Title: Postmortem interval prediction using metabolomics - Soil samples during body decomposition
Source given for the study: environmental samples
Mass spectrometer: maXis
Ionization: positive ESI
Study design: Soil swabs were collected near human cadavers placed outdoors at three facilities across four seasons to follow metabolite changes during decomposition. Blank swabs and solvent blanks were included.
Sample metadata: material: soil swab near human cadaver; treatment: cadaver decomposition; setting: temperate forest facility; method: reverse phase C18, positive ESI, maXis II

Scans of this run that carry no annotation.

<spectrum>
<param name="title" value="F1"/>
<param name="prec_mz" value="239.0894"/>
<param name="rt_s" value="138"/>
<mz_array>105.043 123.081 153.095 163.054 163.073 179.104 181.051 194.036 211.101 239.088</mz_array>
<intensity_array>12 11 12 18 30 12 9 9 9 100</intensity_array>
</spectrum>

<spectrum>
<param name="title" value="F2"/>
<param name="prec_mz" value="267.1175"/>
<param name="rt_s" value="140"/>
<mz_array>163.075 196.986 199.000 208.092 209.117 225.067 244.077 247.238 261.048 267.121</mz_array>
<intensity_array>22 14 15 14 19 16 13 18 17 100</intensity_array>
</spectrum>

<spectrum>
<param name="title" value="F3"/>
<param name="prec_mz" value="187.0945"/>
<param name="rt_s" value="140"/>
<mz_array>95.078 105.050 114.970 123.085 169.070 174.109 187.091</mz_array>
<intensity_array>31 17 19 48 22 20 100</intensity_array>
</spectrum>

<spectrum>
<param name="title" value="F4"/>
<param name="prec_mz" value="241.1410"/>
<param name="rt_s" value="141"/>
<mz_array>99.042 101.057 107.046 123.116 149.126 179.113 205.118 223.137 225.147 241.137</mz_array>
<intensity_array>21 15 15 15 22 19 33 15 22 100</intensity_array>
</spectrum>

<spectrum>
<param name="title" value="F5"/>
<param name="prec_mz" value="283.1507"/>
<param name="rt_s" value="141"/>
<mz_array>99.077 167.097 169.144 210.186 215.070 225.102 265.256 277.050 281.127 283.150</mz_array>
<intensity_array>14 16 13 14 15 16 18 20 25 100</intensity_array>
</spectrum>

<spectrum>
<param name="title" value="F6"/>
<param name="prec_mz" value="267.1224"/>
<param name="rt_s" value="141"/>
<mz_array>118.084 147.084 169.048 181.127 185.104 205.179 243.056 246.018 260.996 265.214</mz_array>
<intensity_array>53 44 47 52 45 100 47 51 43 53</intensity_array>
</spectrum>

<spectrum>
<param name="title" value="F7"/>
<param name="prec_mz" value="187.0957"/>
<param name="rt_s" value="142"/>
<mz_array>97.069 99.083 102.132 123.075 141.087 151.077 160.116 169.083 170.093 187.093</mz_array>
<intensity_array>7 7 8 22 10 11 9 36 19 100</intensity_array>
</spectrum>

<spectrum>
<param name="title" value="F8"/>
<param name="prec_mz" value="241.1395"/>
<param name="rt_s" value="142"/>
<mz_array>85.017 110.071 163.105 167.096 177.090 177.129 207.063 207.099 223.123 241.143</mz_array>
<intensity_array>14 16 22 13 13 17 14 14 13 100</intensity_array>
</spectrum>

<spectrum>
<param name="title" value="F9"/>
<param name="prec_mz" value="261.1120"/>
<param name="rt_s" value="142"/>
<mz_array>76.039 89.055 123.084 134.945 177.088 201.111 224.142 242.106 243.122 256.962</mz_array>
<intensity_array>28 39 73 37 32 55 31 29 100 26</intensity_array>
</spectrum>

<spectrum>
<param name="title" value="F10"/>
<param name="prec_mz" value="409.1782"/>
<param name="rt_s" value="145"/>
<mz_array>105.035 124.046 141.050 208.055 225.116 255.134 269.265 350.189 407.185 409.176</mz_array>
<intensity_array>11 18 13 11 16 11 12 11 100 66</intensity_array>
</spectrum>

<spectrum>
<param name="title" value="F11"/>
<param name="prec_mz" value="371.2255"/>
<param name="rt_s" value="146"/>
<mz_array>121.105 131.067 133.085 142.089 177.098 177.117 199.033 369.114 369.147 371.222</mz_array>
<intensity_array>10 11 43 11 11 25 11 11 10 100</intensity_array>
</spectrum>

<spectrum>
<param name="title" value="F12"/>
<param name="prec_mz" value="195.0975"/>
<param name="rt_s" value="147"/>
<mz_array>110.959 161.097 195.101</mz_array>
<intensity_array>16 11 100</intensity_array>
</spectrum>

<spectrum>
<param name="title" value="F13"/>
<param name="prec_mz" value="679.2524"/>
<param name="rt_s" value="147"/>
<mz_array>337.105 338.098 365.045 365.135 366.127 367.154</mz_array>
<intensity_array>47 14 4 100 17 4</intensity_array>
</spectrum>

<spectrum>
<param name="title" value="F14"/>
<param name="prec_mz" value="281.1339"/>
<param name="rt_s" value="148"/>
<mz_array>91.060 137.130 138.085 185.078 185.137 251.119 262.100 265.132 279.080 281.133</mz_array>
<intensity_array>4 4 4 4 4 5 5 18 5 100</intensity_array>
</spectrum>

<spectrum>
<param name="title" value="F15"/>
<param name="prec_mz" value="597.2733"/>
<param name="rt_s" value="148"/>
<mz_array>150.065 263.085 265.133 281.068 281.133 283.150 284.143 289.054 337.101 338.097</mz_array>
<intensity_array>6 6 8 6 60 100 13 6 60 16</intensity_array>
</spectrum>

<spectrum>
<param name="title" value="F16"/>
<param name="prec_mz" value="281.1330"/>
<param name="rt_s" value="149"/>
<mz_array>99.040 105.031 142.991 199.109 209.176 213.017 235.075 247.228 265.144 281.132</mz_array>
<intensity_array>7 7 7 8 6 6 6 8 12 100</intensity_array>
</spectrum>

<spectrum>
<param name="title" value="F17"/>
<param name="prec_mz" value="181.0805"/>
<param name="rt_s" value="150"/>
<mz_array>97.101 157.971 163.079 181.082</mz_array>
<intensity_array>19 38 16 100</intensity_array>
</spectrum>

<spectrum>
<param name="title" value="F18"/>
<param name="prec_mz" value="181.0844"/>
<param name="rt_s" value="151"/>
<mz_array>97.067 99.052 116.056 121.052 123.081 141.954 147.084 163.040 177.968 181.082</mz_array>
<intensity_array>13 17 11 11 11 11 8 9 12 100</intensity_array>
</spectrum>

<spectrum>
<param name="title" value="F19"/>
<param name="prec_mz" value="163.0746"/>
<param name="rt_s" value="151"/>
<mz_array>95.090 105.035 131.040 163.072</mz_array>
<intensity_array>15 25 9 100</intensity_array>
</spectrum>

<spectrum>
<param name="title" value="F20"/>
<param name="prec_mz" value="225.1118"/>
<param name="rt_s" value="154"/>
<mz_array>99.047 105.036 161.099 164.074 174.075 178.077 178.097 207.136 209.077 209.127</mz_array>
<intensity_array>47 58 50 53 67 49 52 50 61 100</intensity_array>
</spectrum>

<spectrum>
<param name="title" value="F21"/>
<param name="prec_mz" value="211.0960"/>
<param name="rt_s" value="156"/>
<mz_array>105.036 107.038 109.101 136.051 147.067 149.059 165.043 179.066 193.085 193.121</mz_array>
<intensity_array>49 13 13 16 17 100 8 13 11 15</intensity_array>
</spectrum>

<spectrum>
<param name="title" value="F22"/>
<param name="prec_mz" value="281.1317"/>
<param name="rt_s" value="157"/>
<mz_array>113.093 123.048 175.086 197.075 208.050 231.049 249.065 259.092 279.109 281.136</mz_array>
<intensity_array>12 9 13 11 10 20 27 10 10 100</intensity_array>
</spectrum>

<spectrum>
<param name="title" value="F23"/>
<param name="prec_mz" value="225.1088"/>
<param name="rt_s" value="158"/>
<mz_array>109.099 111.084 121.024 151.115 173.092 196.070 207.082 207.132 208.860 225.107</mz_array>
<intensity_array>8 7 11 13 7 10 8 21 7 100</intensity_array>
</spectrum>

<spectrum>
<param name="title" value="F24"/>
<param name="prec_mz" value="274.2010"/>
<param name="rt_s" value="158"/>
<mz_array>98.976 99.052 189.014 209.084 215.120 231.060 238.158 251.075 255.115 270.088</mz_array>
<intensity_array>22 22 19 19 100 25 24 22 21 25</intensity_array>
</spectrum>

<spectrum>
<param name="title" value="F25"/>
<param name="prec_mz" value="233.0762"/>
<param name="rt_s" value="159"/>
<mz_array>103.055 105.027 125.096 143.101 173.050 199.078 201.090 203.012 217.145 233.075</mz_array>
<intensity_array>4 3 5 9 5 5 5 4 15 100</intensity_array>
</spectrum>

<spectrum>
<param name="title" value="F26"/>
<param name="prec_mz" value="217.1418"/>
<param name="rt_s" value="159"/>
<mz_array>105.033 125.098 181.033 201.094 201.111 213.052 215.034 217.144</mz_array>
<intensity_array>33 23 11 9 11 11 17 100</intensity_array>
</spectrum>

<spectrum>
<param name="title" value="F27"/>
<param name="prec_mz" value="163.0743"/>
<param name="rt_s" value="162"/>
<mz_array>105.014 105.032 107.015 125.088 144.114 163.072</mz_array>
<intensity_array>16 36 5 17 16 100</intensity_array>
</spectrum>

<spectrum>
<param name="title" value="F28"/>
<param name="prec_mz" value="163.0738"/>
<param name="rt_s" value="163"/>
<mz_array>77.877 105.030 106.040 107.084 163.076</mz_array>
<intensity_array>19 37 12 8 100</intensity_array>
</spectrum>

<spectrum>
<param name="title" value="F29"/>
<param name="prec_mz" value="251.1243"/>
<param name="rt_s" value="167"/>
<mz_array>99.047 160.081 162.095 171.101 175.119 187.069 191.068 219.092 245.065 251.125</mz_array>
<intensity_array>5 5 8 6 7 5 8 6 6 100</intensity_array>
</spectrum>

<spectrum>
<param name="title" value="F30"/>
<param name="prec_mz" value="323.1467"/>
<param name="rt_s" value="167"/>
<mz_array>129.097 171.119 239.140 262.999 267.109 283.249 305.124 307.139 321.173 323.145</mz_array>
<intensity_array>11 10 9 9 9 10 16 12 11 100</intensity_array>
</spectrum>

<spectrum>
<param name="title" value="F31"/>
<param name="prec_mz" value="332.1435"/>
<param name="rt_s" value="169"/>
<mz_array>79.048 149.060 150.061 165.130 193.071 212.081 215.140 229.066 287.132 315.171</mz_array>
<intensity_array>10 100 11 10 9 11 8 9 7 8</intensity_array>
</spectrum>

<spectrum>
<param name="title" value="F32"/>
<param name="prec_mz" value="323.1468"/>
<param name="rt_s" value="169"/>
<mz_array>97.096 116.990 140.044 147.068 167.072 215.017 289.107 305.131 307.150 321.128</mz_array>
<intensity_array>34 37 47 40 54 36 35 61 57 100</intensity_array>
</spectrum>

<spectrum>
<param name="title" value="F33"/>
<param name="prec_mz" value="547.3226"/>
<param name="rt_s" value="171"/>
<mz_array>89.059 133.085 177.111 181.051 221.137 291.091 337.107 338.107 367.138 547.324</mz_array>
<intensity_array>17 8 21 14 7 6 100 25 6 37</intensity_array>
</spectrum>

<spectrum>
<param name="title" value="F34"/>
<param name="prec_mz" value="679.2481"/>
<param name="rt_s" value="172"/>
<mz_array>249.096 337.050 337.106 338.101 339.142 365.057 365.133 366.130 367.138 367.164</mz_array>
<intensity_array>3 4 61 10 4 6 100 20 3 7</intensity_array>
</spectrum>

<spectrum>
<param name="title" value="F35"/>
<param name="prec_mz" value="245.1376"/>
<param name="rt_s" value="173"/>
<mz_array>97.104 109.105 125.067 162.081 171.096 184.047 189.110 209.162 239.006 240.981</mz_array>
<intensity_array>35 38 36 36 62 36 100 39 50 35</intensity_array>
</spectrum>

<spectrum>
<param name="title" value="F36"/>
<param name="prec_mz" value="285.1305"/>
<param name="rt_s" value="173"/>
<mz_array>123.126 174.090 192.115 221.154 239.122 249.138 265.147 267.160 283.205 285.129</mz_array>
<intensity_array>12 12 13 11 11 12 21 16 18 100</intensity_array>
</spectrum>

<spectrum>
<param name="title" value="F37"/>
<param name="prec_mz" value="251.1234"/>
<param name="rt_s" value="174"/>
<mz_array>105.052 158.054 189.090 205.158 206.079 215.107 233.080 233.120 235.131 251.121</mz_array>
<intensity_array>10 14 15 11 13 18 16 16 25 100</intensity_array>
</spectrum>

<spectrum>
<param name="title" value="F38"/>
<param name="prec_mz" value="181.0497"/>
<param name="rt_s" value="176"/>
<mz_array>97.969 107.017 110.036 141.985 142.030 163.134</mz_array>
<intensity_array>30 82 100 41 61 73</intensity_array>
</spectrum>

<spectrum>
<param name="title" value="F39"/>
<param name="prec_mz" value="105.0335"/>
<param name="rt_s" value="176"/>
<mz_array>105.008 105.035</mz_array>
<intensity_array>13 100</intensity_array>
</spectrum>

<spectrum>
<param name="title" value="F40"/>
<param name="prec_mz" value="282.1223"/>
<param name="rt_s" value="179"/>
<mz_array>125.101 126.097 135.106 151.040 189.117 227.136 245.133 246.136 264.121 265.250</mz_array>
<intensity_array>45 53 42 70 54 43 100 52 39 42</intensity_array>
</spectrum>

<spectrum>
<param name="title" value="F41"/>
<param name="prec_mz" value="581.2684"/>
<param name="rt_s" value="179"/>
<mz_array>267.155 268.157 321.124 337.099 338.102 477.120 578.105 578.228 579.191 579.235</mz_array>
<intensity_array>94 15 7 24 10 7 7 100 23 43</intensity_array>
</spectrum>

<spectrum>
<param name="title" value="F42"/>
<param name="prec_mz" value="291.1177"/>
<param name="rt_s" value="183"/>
<mz_array>161.050 170.093 172.119 208.136 237.040 249.064 263.052 272.135 289.093 291.120</mz_array>
<intensity_array>14 13 19 15 14 15 17 16 16 100</intensity_array>
</spectrum>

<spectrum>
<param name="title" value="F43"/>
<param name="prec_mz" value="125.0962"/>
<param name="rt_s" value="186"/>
<mz_array>83.090 107.084 125.094</mz_array>
<intensity_array>10 8 100</intensity_array>
</spectrum>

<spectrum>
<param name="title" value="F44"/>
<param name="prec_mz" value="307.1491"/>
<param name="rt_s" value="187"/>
<mz_array>167.068 195.001 201.109 203.106 263.074 282.990 289.136 303.072 305.142 307.152</mz_array>
<intensity_array>4 2 3 3 2 3 9 2 8 100</intensity_array>
</spectrum>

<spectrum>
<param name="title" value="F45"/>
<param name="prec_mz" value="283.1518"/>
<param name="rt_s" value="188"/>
<mz_array>99.042 149.142 181.156 183.103 199.169 247.239 265.261 281.140 281.185 283.153</mz_array>
<intensity_array>10 9 7 11 8 17 15 11 10 100</intensity_array>
</spectrum>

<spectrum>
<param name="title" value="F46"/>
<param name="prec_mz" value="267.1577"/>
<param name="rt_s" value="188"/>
<mz_array>149.095 161.103 165.089 206.076 209.115 233.129 249.110 250.115 251.167 267.157</mz_array>
<intensity_array>8 8 7 6 26 6 47 9 7 100</intensity_array>
</spectrum>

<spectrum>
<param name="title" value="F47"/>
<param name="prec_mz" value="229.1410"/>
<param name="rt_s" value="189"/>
<mz_array>82.074 109.105 111.041 141.094 149.061 153.128 173.119 197.037 198.053 229.139</mz_array>
<intensity_array>9 11 11 9 18 9 8 8 8 100</intensity_array>
</spectrum>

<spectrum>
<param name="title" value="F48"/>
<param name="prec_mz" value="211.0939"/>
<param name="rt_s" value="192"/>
<mz_array>89.064 99.045 105.033 123.095 135.067 149.054 150.059 164.199 175.109 193.118</mz_array>
<intensity_array>6 33 30 17 23 100 15 15 20 17</intensity_array>
</spectrum>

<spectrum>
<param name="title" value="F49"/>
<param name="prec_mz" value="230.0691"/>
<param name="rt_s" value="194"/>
<mz_array>105.035 149.056 150.058 160.991 179.004 197.013 212.096 215.020 216.025 230.066</mz_array>
<intensity_array>100 12 15 29 18 31 15 62 10 52</intensity_array>
</spectrum>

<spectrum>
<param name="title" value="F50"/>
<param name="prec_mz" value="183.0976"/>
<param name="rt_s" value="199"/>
<mz_array>90.939 123.077 137.094 139.003 158.974 160.034 161.102 165.088 167.050 183.096</mz_array>
<intensity_array>6 7 5 7 6 6 9 13 7 100</intensity_array>
</spectrum>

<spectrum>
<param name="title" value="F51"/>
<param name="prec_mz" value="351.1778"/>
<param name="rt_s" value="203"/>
<mz_array>200.999 235.094 251.185 293.132 297.174 333.212 349.129 349.152 349.195 351.181</mz_array>
<intensity_array>9 21 7 11 9 7 8 10 16 100</intensity_array>
</spectrum>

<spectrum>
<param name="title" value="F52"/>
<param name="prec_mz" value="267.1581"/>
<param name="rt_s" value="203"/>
<mz_array>127.066 127.119 139.115 208.101 209.120 249.127 249.150 249.186 251.039 263.065</mz_array>
<intensity_array>55 64 62 59 59 63 85 100 62 55</intensity_array>
</spectrum>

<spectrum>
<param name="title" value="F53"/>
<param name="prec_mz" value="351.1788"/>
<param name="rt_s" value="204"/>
<mz_array>127.080 161.141 181.041 217.152 235.093 251.120 293.138 331.167 349.162 349.186</mz_array>
<intensity_array>13 14 16 13 100 13 59 15 68 65</intensity_array>
</spectrum>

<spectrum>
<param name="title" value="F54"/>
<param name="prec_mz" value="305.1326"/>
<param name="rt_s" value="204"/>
<mz_array>106.023 137.059 191.112 213.129 249.069 269.219 285.066 296.679 303.132 305.135</mz_array>
<intensity_array>8 6 6 6 7 8 8 7 13 100</intensity_array>
</spectrum>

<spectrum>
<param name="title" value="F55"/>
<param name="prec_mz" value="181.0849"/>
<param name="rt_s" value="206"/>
<mz_array>105.036 123.045 141.955 148.056 159.961 163.069 163.116</mz_array>
<intensity_array>100 51 68 26 28 55 60</intensity_array>
</spectrum>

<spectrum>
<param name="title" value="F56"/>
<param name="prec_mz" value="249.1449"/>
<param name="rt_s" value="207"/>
<mz_array>129.036 129.054 163.109 173.111 174.997 181.026 202.988 209.046 235.040 249.142</mz_array>
<intensity_array>5 6 7 11 6 4 5 5 5 100</intensity_array>
</spectrum>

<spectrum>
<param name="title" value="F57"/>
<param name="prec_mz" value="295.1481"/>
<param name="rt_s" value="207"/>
<mz_array>193.098 196.103 215.024 223.063 260.135 271.077 293.132 293.176 293.210 295.147</mz_array>
<intensity_array>7 8 11 8 6 7 9 7 16 100</intensity_array>
</spectrum>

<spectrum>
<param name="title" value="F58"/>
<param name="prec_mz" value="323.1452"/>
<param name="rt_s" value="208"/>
<mz_array>105.035 173.095 185.126 187.116 191.100 209.106 213.092 265.131 285.181 321.166</mz_array>
<intensity_array>44 37 55 37 38 39 45 38 48 100</intensity_array>
</spectrum>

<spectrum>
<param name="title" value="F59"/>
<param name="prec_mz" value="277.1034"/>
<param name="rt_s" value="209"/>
<mz_array>105.076 123.043 175.114 197.964 204.089 205.098 237.116 257.112 259.165 277.099</mz_array>
<intensity_array>44 26 27 26 32 39 26 27 31 100</intensity_array>
</spectrum>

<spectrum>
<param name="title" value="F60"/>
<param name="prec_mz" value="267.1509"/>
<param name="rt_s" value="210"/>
<mz_array>82.947 123.086 165.056 173.097 181.068 183.110 223.070 249.145 251.130 265.103</mz_array>
<intensity_array>86 76 100 65 73 94 77 95 86 83</intensity_array>
</spectrum>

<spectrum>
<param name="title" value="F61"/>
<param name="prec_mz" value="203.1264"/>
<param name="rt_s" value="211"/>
<mz_array>113.057 114.117 139.110 167.103 185.090 186.087 203.124</mz_array>
<intensity_array>12 3 10 7 11 9 100</intensity_array>
</spectrum>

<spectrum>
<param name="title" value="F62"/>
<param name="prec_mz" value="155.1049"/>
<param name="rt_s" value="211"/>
<mz_array>91.054 95.083 105.038 109.085 109.103 119.087 131.973 137.087 142.878 155.104</mz_array>
<intensity_array>8 35 10 11 15 16 9 27 9 100</intensity_array>
</spectrum>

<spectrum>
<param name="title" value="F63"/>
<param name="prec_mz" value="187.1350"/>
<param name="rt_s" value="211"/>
<mz_array>122.106 123.087 133.106 141.103 151.115 154.989 163.115 169.076 169.115 187.134</mz_array>
<intensity_array>10 16 11 12 12 10 27 12 11 100</intensity_array>
</spectrum>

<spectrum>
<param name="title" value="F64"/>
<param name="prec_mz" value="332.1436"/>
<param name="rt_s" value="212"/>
<mz_array>105.037 141.111 149.034 149.059 181.014 185.109 251.165 280.095 295.147 295.178</mz_array>
<intensity_array>11 12 25 100 12 13 12 13 12 14</intensity_array>
</spectrum>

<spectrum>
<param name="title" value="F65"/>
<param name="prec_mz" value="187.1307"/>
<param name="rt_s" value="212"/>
<mz_array>84.962 109.103 123.119 140.109 163.101 164.125 169.119 170.116 181.002 187.130</mz_array>
<intensity_array>14 12 17 15 16 14 15 5 8 100</intensity_array>
</spectrum>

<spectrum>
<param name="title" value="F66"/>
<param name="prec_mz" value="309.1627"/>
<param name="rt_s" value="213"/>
<mz_array>149.093 187.103 224.135 265.184 268.297 273.238 291.191 293.175 293.203 307.128</mz_array>
<intensity_array>63 76 69 61 72 61 100 100 75 80</intensity_array>
</spectrum>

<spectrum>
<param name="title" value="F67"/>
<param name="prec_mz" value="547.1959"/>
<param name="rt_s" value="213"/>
<mz_array>149.054 227.124 233.069 335.181 337.100 338.059 338.110 339.106 375.082</mz_array>
<intensity_array>4 4 10 3 100 4 15 4 3</intensity_array>
</spectrum>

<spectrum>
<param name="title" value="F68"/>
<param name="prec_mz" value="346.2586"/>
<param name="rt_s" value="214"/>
<mz_array>161.054 163.082 164.075 173.115 211.137 232.147 251.165 296.124 325.025 346.259</mz_array>
<intensity_array>17 18 42 23 19 19 17 17 18 100</intensity_array>
</spectrum>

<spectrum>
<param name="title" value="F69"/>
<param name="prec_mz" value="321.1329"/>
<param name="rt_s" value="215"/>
<mz_array>123.042 151.073 194.131 215.022 244.024 285.149 305.176 319.114 319.156 319.248</mz_array>
<intensity_array>61 63 50 53 55 60 61 100 52 58</intensity_array>
</spectrum>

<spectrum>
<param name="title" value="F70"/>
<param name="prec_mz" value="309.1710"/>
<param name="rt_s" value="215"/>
<mz_array>99.050 135.083 183.094 218.086 221.129 228.079 248.082 248.170 273.184 309.167</mz_array>
<intensity_array>17 24 25 14 14 18 15 14 18 100</intensity_array>
</spectrum>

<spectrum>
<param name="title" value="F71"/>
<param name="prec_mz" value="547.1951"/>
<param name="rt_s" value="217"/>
<mz_array>233.077 337.102 338.108 339.112 545.181</mz_array>
<intensity_array>13 100 25 4 7</intensity_array>
</spectrum>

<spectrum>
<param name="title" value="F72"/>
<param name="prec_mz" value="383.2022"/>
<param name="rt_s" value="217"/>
<mz_array>169.126 179.140 243.086 331.224 333.032 348.240 381.055 381.113 381.200 383.203</mz_array>
<intensity_array>29 22 25 26 25 21 26 31 49 100</intensity_array>
</spectrum>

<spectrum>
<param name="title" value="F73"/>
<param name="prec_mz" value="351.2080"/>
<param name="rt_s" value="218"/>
<mz_array>97.031 125.026 167.113 199.095 253.150 315.192 317.173 320.188 349.168 349.199</mz_array>
<intensity_array>14 14 18 15 14 19 24 14 60 100</intensity_array>
</spectrum>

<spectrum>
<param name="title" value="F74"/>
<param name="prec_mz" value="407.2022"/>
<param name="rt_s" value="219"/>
<mz_array>179.121 233.075 237.161 251.121 279.188 325.217 339.227 388.218 405.171 407.200</mz_array>
<intensity_array>11 10 18 25 9 8 7 7 36 100</intensity_array>
</spectrum>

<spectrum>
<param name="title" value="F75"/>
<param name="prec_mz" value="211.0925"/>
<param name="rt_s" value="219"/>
<mz_array>99.040 105.030 135.081 148.998 149.055 150.048 164.080 168.103 193.115 211.092</mz_array>
<intensity_array>12 29 10 11 100 13 12 12 31 26</intensity_array>
</spectrum>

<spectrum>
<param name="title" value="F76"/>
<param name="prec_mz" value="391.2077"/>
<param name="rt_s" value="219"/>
<mz_array>93.066 149.049 189.103 269.111 303.151 371.181 373.210 389.172 389.192 389.245</mz_array>
<intensity_array>18 25 18 26 17 19 23 24 32 100</intensity_array>
</spectrum>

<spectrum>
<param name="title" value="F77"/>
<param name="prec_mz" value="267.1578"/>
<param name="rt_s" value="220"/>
<mz_array>99.052 145.078 151.098 165.105 171.108 175.147 192.087 227.057 238.104 245.083</mz_array>
<intensity_array>100 63 61 68 81 65 62 68 78 61</intensity_array>
</spectrum>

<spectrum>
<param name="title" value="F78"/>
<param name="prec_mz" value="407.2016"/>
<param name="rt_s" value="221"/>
<mz_array>105.034 106.854 233.075 293.128 339.208 389.198 405.092 405.196 405.226 407.200</mz_array>
<intensity_array>15 15 37 25 17 17 16 17 22 100</intensity_array>
</spectrum>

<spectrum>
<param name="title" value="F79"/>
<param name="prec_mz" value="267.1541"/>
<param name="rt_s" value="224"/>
<mz_array>98.977 123.086 129.896 133.040 171.123 206.115 209.080 231.140 265.128 267.157</mz_array>
<intensity_array>8 10 11 8 12 10 15 8 11 100</intensity_array>
</spectrum>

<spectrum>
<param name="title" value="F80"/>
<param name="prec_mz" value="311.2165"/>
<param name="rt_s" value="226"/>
<mz_array>95.053 99.047 165.124 179.109 209.115 211.165 275.198 293.212 309.173 309.230</mz_array>
<intensity_array>21 33 41 21 51 29 49 100 50 45</intensity_array>
</spectrum>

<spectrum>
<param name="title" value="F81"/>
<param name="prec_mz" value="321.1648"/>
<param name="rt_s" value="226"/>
<mz_array>125.054 151.100 204.068 249.121 252.164 253.021 273.066 280.988 305.202 319.158</mz_array>
<intensity_array>47 46 65 59 62 53 53 64 55 100</intensity_array>
</spectrum>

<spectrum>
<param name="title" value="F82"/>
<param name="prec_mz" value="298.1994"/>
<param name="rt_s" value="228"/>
<mz_array>125.096 172.121 172.137 183.152 209.111 221.159 263.148 279.195 296.207 298.197</mz_array>
<intensity_array>15 15 19 14 16 19 15 15 14 100</intensity_array>
</spectrum>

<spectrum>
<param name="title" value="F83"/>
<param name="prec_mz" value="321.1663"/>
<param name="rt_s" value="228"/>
<mz_array>123.051 191.109 203.124 208.114 221.106 223.130 283.220 303.156 319.055 321.165</mz_array>
<intensity_array>16 25 23 16 33 15 16 22 16 100</intensity_array>
</spectrum>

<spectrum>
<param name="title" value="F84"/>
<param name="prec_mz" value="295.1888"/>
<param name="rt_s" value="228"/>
<mz_array>95.050 99.078 145.091 209.111 210.112 241.160 271.084 275.206 277.182 293.129</mz_array>
<intensity_array>23 19 18 100 16 17 19 15 25 42</intensity_array>
</spectrum>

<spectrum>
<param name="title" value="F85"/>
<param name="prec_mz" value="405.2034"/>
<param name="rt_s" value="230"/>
<mz_array>199.094 213.109 227.127 231.123 245.128 246.142 337.096 351.186 387.206 388.211</mz_array>
<intensity_array>15 100 30 20 22 17 16 14 22 42</intensity_array>
</spectrum>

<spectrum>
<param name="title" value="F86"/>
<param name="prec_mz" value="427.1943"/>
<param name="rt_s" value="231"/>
<mz_array>101.058 161.101 175.108 209.082 283.097 303.116 425.187 425.220 425.258 427.195</mz_array>
<intensity_array>6 6 6 7 7 6 16 26 10 100</intensity_array>
</spectrum>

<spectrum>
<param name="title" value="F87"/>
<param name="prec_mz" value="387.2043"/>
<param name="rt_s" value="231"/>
<mz_array>112.078 139.046 179.123 223.140 288.083 323.100 371.200 372.236 385.224 385.267</mz_array>
<intensity_array>61 65 60 62 52 55 80 60 100 53</intensity_array>
</spectrum>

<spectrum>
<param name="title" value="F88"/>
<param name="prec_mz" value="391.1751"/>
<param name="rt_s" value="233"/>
<mz_array>149.022 203.127 204.125 213.101 217.126 231.113 373.210 389.184 389.211 391.171</mz_array>
<intensity_array>9 9 9 11 10 16 38 19 19 100</intensity_array>
</spectrum>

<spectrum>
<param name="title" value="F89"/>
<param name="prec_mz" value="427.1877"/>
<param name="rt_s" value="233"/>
<mz_array>167.079 253.101 266.210 291.101 301.158 333.204 335.217 338.177 425.122 425.212</mz_array>
<intensity_array>11 10 14 10 11 12 14 10 13 100</intensity_array>
</spectrum>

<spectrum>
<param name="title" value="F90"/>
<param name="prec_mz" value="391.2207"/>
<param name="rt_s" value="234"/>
<mz_array>189.111 203.126 217.141 227.129 231.120 245.133 355.214 373.219 374.223 389.196</mz_array>
<intensity_array>20 18 14 21 24 17 17 100 17 18</intensity_array>
</spectrum>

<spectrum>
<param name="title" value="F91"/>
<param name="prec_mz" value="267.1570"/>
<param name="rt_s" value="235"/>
<mz_array>95.083 97.101 125.100 150.132 195.059 233.127 245.110 247.088 249.150 265.142</mz_array>
<intensity_array>90 90 79 100 92 79 99 73 66 79</intensity_array>
</spectrum>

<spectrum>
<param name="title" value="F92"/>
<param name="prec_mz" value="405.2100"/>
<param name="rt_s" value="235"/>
<mz_array>163.062 163.083 189.087 189.103 227.117 264.125 386.233 387.104 387.193 389.178</mz_array>
<intensity_array>90 69 75 75 85 70 89 86 100 86</intensity_array>
</spectrum>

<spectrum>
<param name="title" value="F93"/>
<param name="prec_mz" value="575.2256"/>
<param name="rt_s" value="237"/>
<mz_array>261.088 261.110 262.107 335.177 336.975 337.100 338.110 365.094 365.130 366.142</mz_array>
<intensity_array>21 27 7 8 5 100 21 10 32 7</intensity_array>
</spectrum>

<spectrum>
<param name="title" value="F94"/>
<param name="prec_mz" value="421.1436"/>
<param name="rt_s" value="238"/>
<mz_array>180.988 195.099 214.128 349.163 367.200 403.225 419.140 419.183 419.219 421.147</mz_array>
<intensity_array>5 5 4 5 4 5 5 7 11 100</intensity_array>
</spectrum>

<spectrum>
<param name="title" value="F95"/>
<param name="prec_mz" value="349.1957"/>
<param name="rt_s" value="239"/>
<mz_array>162.097 173.097 183.098 205.073 273.167 293.192 311.219 331.179 347.192 349.195</mz_array>
<intensity_array>12 13 12 12 12 12 18 12 17 100</intensity_array>
</spectrum>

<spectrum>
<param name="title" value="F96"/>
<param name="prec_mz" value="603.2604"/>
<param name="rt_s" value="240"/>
<mz_array>261.105 262.112 365.134 366.138 367.140</mz_array>
<intensity_array>24 8 100 26 4</intensity_array>
</spectrum>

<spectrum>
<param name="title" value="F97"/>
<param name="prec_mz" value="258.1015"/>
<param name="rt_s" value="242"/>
<mz_array>99.078 105.036 115.005 153.095 163.076 164.075 197.011 215.023 229.034 240.125</mz_array>
<intensity_array>44 58 27 32 70 100 84 36 32 29</intensity_array>
</spectrum>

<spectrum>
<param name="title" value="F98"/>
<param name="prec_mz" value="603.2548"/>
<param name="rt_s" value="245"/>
<mz_array>261.109 262.105 365.135 366.078 366.132</mz_array>
<intensity_array>26 5 100 3 15</intensity_array>
</spectrum>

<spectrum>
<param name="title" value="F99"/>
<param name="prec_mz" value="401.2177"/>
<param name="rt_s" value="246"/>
<mz_array>125.099 175.088 189.119 208.140 213.113 227.114 243.121 253.141 399.270 399.303</mz_array>
<intensity_array>71 63 85 57 61 96 67 62 63 100</intensity_array>
</spectrum>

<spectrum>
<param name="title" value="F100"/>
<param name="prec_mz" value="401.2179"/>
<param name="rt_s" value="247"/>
<mz_array>109.106 111.086 139.079 159.118 163.073 213.026 227.131 354.191 399.182 399.307</mz_array>
<intensity_array>65 65 53 50 86 58 59 58 100 74</intensity_array>
</spectrum>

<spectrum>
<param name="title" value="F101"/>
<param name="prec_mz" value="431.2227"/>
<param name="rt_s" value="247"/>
<mz_array>125.088 212.040 227.126 228.141 245.142 246.143 261.109 413.175 413.217 414.218</mz_array>
<intensity_array>32 24 100 30 43 24 27 43 63 63</intensity_array>
</spectrum>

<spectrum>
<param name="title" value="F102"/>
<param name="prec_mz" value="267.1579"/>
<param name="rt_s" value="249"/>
<mz_array>141.080 154.059 177.075 221.136 245.045 249.109 249.149 251.128 251.250 267.154</mz_array>
<intensity_array>9 11 3 5 7 11 7 12 3 100</intensity_array>
</spectrum>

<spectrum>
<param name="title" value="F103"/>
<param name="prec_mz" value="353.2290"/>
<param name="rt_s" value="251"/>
<mz_array>147.083 249.142 299.164 304.199 317.169 334.309 351.136 351.187 351.211 353.226</mz_array>
<intensity_array>6 5 5 5 6 5 8 16 27 100</intensity_array>
</spectrum>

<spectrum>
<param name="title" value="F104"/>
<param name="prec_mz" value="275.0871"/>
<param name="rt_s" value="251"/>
<mz_array>86.903 163.106 206.147 217.060 231.121 255.134 257.140 259.207 275.087</mz_array>
<intensity_array>2 6 9 5 5 5 7 7 100</intensity_array>
</spectrum>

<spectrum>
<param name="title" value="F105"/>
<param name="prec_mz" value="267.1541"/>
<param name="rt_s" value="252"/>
<mz_array>126.128 180.137 226.998 241.037 243.062 247.078 249.152 251.155 265.114 267.153</mz_array>
<intensity_array>9 8 6 7 7 6 8 8 6 100</intensity_array>
</spectrum>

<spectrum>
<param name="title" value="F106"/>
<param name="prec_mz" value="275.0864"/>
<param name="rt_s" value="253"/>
<mz_array>84.943 95.083 115.867 177.129 235.101 237.143 239.160 257.116 273.062 273.157</mz_array>
<intensity_array>64 100 24 63 45 68 52 53 31 36</intensity_array>
</spectrum>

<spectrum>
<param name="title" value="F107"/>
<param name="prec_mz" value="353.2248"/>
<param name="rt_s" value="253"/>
<mz_array>159.116 161.096 197.099 261.110 291.187 321.201 333.203 335.181 337.184 351.217</mz_array>
<intensity_array>23 19 23 26 20 20 20 53 21 100</intensity_array>
</spectrum>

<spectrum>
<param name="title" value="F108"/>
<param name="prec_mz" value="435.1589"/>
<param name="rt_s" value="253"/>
<mz_array>175.115 235.106 235.133 347.118 355.224 377.154 433.183 433.218 433.257 435.160</mz_array>
<intensity_array>1 2 2 2 1 2 3 8 4 100</intensity_array>
</spectrum>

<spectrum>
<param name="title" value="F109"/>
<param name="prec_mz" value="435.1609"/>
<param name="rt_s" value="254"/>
<mz_array>233.070 235.119 295.158 317.127 317.158 377.133 378.151 433.187 433.232 435.163</mz_array>
<intensity_array>3 3 3 2 2 4 2 4 5 100</intensity_array>
</spectrum>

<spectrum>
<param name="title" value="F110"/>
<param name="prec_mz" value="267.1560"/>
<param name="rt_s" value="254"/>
<mz_array>131.067 179.070 207.146 209.121 214.119 249.143 250.116 265.108 265.151 267.155</mz_array>
<intensity_array>8 8 6 10 11 8 8 7 7 100</intensity_array>
</spectrum>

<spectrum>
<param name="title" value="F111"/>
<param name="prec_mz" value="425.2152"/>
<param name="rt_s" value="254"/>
<mz_array>99.052 163.041 186.098 237.050 281.066 295.171 327.055 361.033 423.233 425.219</mz_array>
<intensity_array>20 19 19 27 21 22 24 23 53 100</intensity_array>
</spectrum>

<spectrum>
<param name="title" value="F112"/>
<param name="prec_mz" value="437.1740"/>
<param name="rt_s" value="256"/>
<mz_array>126.097 175.116 189.115 228.132 245.128 247.113 399.224 435.165 435.216 435.245</mz_array>
<intensity_array>32 39 27 63 59 40 26 69 100 83</intensity_array>
</spectrum>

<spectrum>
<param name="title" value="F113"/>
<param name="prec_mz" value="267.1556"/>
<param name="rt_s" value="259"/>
<mz_array>97.098 99.042 122.106 205.166 210.100 234.110 263.083 265.121 265.255 267.155</mz_array>
<intensity_array>11 16 16 13 20 17 11 13 11 100</intensity_array>
</spectrum>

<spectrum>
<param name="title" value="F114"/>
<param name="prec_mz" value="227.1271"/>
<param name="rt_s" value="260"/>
<mz_array>95.050 105.029 115.076 126.084 127.109 149.062 171.093 171.115 180.040 227.127</mz_array>
<intensity_array>16 17 15 16 16 25 17 18 19 100</intensity_array>
</spectrum>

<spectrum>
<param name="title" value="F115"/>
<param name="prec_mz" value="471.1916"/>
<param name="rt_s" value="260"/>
<mz_array>158.156 227.044 233.079 245.054 261.106 263.075 301.092 309.162 469.247 471.194</mz_array>
<intensity_array>10 11 15 15 41 37 17 10 22 100</intensity_array>
</spectrum>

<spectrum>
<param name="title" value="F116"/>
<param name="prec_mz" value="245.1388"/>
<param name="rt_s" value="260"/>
<mz_array>95.083 99.033 124.090 125.101 145.087 151.069 167.074 189.101 227.165 245.142</mz_array>
<intensity_array>22 19 15 17 17 15 11 17 13 100</intensity_array>
</spectrum>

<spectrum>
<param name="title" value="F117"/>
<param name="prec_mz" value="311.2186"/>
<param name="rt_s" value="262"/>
<mz_array>163.084 178.124 191.105 235.116 276.168 277.215 293.219 294.206 295.208 311.216</mz_array>
<intensity_array>16 14 14 15 16 15 22 30 15 100</intensity_array>
</spectrum>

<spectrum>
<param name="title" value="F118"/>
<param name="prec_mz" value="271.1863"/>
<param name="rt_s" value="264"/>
<mz_array>157.092 195.171 209.185 235.201 236.176 251.160 251.199 253.181 255.209 271.185</mz_array>
<intensity_array>11 6 5 6 6 7 7 5 6 100</intensity_array>
</spectrum>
